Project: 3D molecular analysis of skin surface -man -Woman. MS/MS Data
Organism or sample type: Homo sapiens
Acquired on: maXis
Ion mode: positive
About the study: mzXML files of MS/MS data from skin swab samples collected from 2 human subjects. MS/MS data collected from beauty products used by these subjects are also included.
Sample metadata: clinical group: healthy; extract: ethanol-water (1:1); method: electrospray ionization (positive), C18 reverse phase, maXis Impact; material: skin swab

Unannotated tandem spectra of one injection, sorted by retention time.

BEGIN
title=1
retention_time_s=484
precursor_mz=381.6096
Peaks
378.7873=999
375.8465=548
372.3411=500
364.2775=451
351.3327=487
325.2264=463
317.2143=694
315.2225=536
311.2301=511
292.7125=645
203.2217=536
164.9986=609
137.1314=560
132.1043=609
END

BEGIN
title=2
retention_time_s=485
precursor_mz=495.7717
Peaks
495.7701=670
493.8034=697
493.3491=854
493.3128=999
493.2259=670
359.0225=565
287.1537=683
281.2009=644
226.9749=552
226.9517=880
213.0426=723
198.9647=578
179.0733=697
135.0034=539
END

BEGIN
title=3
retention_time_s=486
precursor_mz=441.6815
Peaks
439.2011=477
428.1066=409
394.9430=443
381.3020=999
371.1708=522
330.2467=397
318.8322=454
273.0669=715
267.2627=511
225.0396=386
206.2075=579
196.8933=454
166.1966=556
145.0994=704
END

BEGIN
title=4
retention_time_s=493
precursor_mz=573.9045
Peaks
572.3823=999
571.8488=430
571.3814=644
561.2275=505
553.4235=526
553.3563=644
540.3511=569
537.3884=441
447.0789=602
423.8735=473
279.8015=516
277.1720=677
216.9397=580
144.0781=430
END

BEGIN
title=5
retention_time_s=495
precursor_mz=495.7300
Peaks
493.8887=422
493.8303=379
493.8036=431
493.3424=938
493.3086=999
492.7664=439
454.3317=379
453.3322=895
340.8475=482
327.9297=422
241.1380=396
233.0603=413
226.9477=663
219.1342=379
END

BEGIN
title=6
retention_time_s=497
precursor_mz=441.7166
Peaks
439.3138=613
439.2389=596
409.2609=999
401.1754=525
399.3326=858
381.6856=560
381.2853=543
376.0822=946
360.2339=788
346.7910=771
267.2112=771
216.9165=473
189.9684=911
END

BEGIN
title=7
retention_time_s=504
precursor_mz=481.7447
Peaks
479.9776=999
479.3645=360
479.3306=351
479.0582=423
456.7169=405
446.7886=450
441.3303=342
439.3514=333
424.1397=396
399.1413=360
369.2647=315
310.6653=369
287.1502=369
271.7569=315
END

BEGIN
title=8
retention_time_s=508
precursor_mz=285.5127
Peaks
215.0453=690
205.1921=999
148.9302=381
END

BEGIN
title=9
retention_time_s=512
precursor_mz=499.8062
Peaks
498.2584=220
497.3440=296
475.4728=274
464.7452=225
455.2260=247
418.9036=247
388.8547=225
362.9253=307
274.0477=236
226.9506=999
182.8925=252
158.9619=302
156.0092=252
139.9860=291
END

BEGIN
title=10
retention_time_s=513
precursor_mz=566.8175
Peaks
565.2177=95
564.3932=78
563.4197=101
563.3865=148
533.8646=173
533.3606=520
532.8604=361
532.5941=80
532.3583=999
430.9126=100
362.9295=132
308.1530=81
294.9430=81
226.9512=145
END

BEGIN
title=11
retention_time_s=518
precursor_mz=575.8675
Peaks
573.3976=999
560.8174=472
532.3638=527
507.3718=379
488.8396=620
473.1328=500
452.2169=426
438.9928=351
294.2597=407
293.1277=342
236.1013=351
203.9909=342
158.9575=342
135.0103=638
END

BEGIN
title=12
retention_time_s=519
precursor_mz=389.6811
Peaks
256.2698=536
255.2677=999
239.0943=360
213.2254=287
197.2237=573
184.8914=287
166.0607=301
156.1980=411
151.1597=309
149.0220=323
135.0981=323
127.1463=338
117.0903=294
113.1356=323
END

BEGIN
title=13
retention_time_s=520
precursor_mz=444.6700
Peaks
442.3551=605
442.3144=676
442.2694=676
441.7585=563
381.3473=999
362.9120=535
341.0831=493
308.2472=479
293.2150=647
264.1984=521
243.9392=450
242.9273=464
226.9582=816
202.9610=774
END

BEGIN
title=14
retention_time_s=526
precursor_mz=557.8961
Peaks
555.9799=217
555.3820=376
554.9040=258
554.8767=253
554.3806=999
546.1772=241
506.8790=247
433.4043=253
361.8815=241
347.1536=235
337.1299=276
318.9247=241
287.9598=235
284.9026=300
END

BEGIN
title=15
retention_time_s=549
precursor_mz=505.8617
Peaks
503.3513=566
462.2565=608
435.2203=546
429.3962=484
320.8553=453
314.3066=453
313.3440=484
313.3061=999
311.7954=515
256.2705=494
197.2252=443
128.1511=443
127.1496=474
113.1335=422
END

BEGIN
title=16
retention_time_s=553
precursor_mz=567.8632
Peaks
552.6997=258
532.5288=180
519.3684=169
483.4749=169
432.0622=283
431.0639=999
363.0515=293
337.0443=205
295.0375=187
286.3013=201
257.7879=187
227.0295=840
159.0175=208
91.0202=205
END

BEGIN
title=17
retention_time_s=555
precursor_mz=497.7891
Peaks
496.0814=126
495.5657=92
495.4675=118
495.4423=90
495.0204=152
486.4143=88
460.1154=116
459.5479=98
431.0619=124
363.0565=92
295.0439=90
244.2113=120
228.0260=90
227.0287=999
END

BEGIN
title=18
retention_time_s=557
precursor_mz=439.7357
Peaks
437.8876=97
437.6587=70
437.3526=221
437.3109=999
392.9834=135
375.2653=200
370.2906=194
363.2605=248
306.9477=162
288.8964=200
283.6885=86
279.8411=119
262.9466=194
135.0227=173
END

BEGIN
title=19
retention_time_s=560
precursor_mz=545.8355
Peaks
543.8314=567
543.3826=999
542.9827=567
542.3802=617
534.3989=555
481.2683=765
451.1090=555
368.7638=851
351.7613=555
272.9846=629
270.9963=654
270.9705=728
262.1487=666
135.0058=629
END

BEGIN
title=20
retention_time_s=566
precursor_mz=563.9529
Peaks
562.3563=208
561.3939=367
561.2700=165
515.3799=169
430.9109=755
362.9269=999
313.3021=259
294.9355=169
257.9273=208
255.2677=212
226.9505=791
197.2258=172
156.8327=205
127.1486=165
END

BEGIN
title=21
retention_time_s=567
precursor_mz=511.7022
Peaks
508.4093=164
427.1908=152
387.2098=152
322.3206=189
310.0109=160
301.2120=181
270.9764=238
259.1241=181
243.9430=177
242.9263=317
226.9468=156
174.1878=173
155.0718=136
142.9375=999
END

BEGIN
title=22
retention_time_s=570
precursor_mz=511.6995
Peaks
509.4206=512
509.0955=512
378.9276=450
373.2330=462
331.1739=487
309.9866=999
309.8986=649
306.8975=500
270.9710=462
264.9302=599
241.2841=587
144.9298=637
142.9364=587
90.9751=424
END

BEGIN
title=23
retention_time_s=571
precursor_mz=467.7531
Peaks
464.3638=454
423.8329=610
412.0708=402
401.3027=402
351.9298=376
299.9351=415
271.9868=571
265.9613=480
254.1486=558
234.0884=454
226.9480=454
197.9726=675
172.0071=558
135.0012=999
END

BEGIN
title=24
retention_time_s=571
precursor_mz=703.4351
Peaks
701.7681=231
701.4918=228
700.4348=187
700.0341=276
699.5341=371
669.9575=216
658.0737=203
650.6690=209
566.8814=231
498.8978=304
431.9218=257
430.9081=999
362.9247=488
158.9593=190
END

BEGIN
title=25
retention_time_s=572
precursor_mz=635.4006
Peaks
633.5643=189
633.4130=301
578.3854=175
532.0201=219
432.9079=308
431.9142=438
430.9119=780
430.4691=189
419.1114=189
366.9596=175
362.9300=858
226.9519=999
225.9780=171
93.8955=175
END

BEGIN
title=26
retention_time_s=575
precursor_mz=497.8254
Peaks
495.2951=196
493.8716=135
473.2500=124
464.7838=132
411.1423=141
362.9227=182
359.4071=157
295.9482=143
294.9495=124
291.9778=141
226.9499=999
218.1281=149
176.1384=132
134.8694=135
END

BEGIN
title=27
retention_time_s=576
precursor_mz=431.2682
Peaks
429.3150=86
415.2588=84
365.0447=61
362.9309=108
320.8639=83
294.9597=80
294.9338=50
293.9833=57
275.0628=73
251.0371=50
226.9503=999
171.1183=68
158.9596=128
90.9767=61
END

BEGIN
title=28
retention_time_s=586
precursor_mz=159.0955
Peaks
147.9755=701
146.0794=876
145.0713=631
132.0796=579
131.0641=894
121.0877=491
118.0618=929
105.0482=999
104.9259=666
END

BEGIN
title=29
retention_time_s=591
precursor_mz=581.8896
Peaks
579.3442=744
579.1881=408
524.4014=550
516.9429=459
447.9006=642
446.8914=754
443.9432=439
430.9053=439
265.9890=530
265.9598=449
254.2146=418
226.9511=999
184.8858=439
158.9623=459
END

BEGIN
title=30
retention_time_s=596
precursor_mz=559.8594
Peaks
558.3206=438
557.4379=999
552.9160=583
538.5599=426
529.3016=606
491.8968=449
355.8889=527
315.1873=482
307.7370=550
270.2357=460
233.1120=505
226.9507=482
177.0741=583
135.0033=460
END

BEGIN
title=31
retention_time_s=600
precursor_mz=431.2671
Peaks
428.3791=207
409.8648=37
409.1602=155
362.9235=451
320.8679=229
296.8972=207
294.9396=252
260.9394=414
229.9732=237
227.9622=348
226.9515=999
226.9032=207
158.9645=400
END

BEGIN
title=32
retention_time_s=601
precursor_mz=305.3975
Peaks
303.1101=839
294.1681=100
214.9550=999
90.0552=699
END

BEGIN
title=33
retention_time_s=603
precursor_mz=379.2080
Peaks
377.1085=904
376.1895=666
345.1141=975
332.9130=951
312.9309=595
310.9843=928
268.2231=785
255.2150=143
245.9784=880
244.9312=856
243.9390=975
242.9243=999
226.9514=690
206.1218=856
END

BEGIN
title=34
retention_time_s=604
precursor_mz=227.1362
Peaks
225.1383=783
211.1275=866
204.0223=599
199.1302=566
184.0997=616
183.1104=650
168.0510=633
167.1393=633
158.9653=932
158.0934=700
139.9859=533
130.0975=916
106.0678=999
94.8656=766
END

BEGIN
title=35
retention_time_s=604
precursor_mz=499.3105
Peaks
432.9117=101
430.9147=112
375.0981=106
362.9671=120
362.9253=180
343.1362=125
298.9228=161
294.9409=125
243.9422=117
227.9487=223
226.9501=999
158.9667=242
144.9294=120
100.8715=90
END
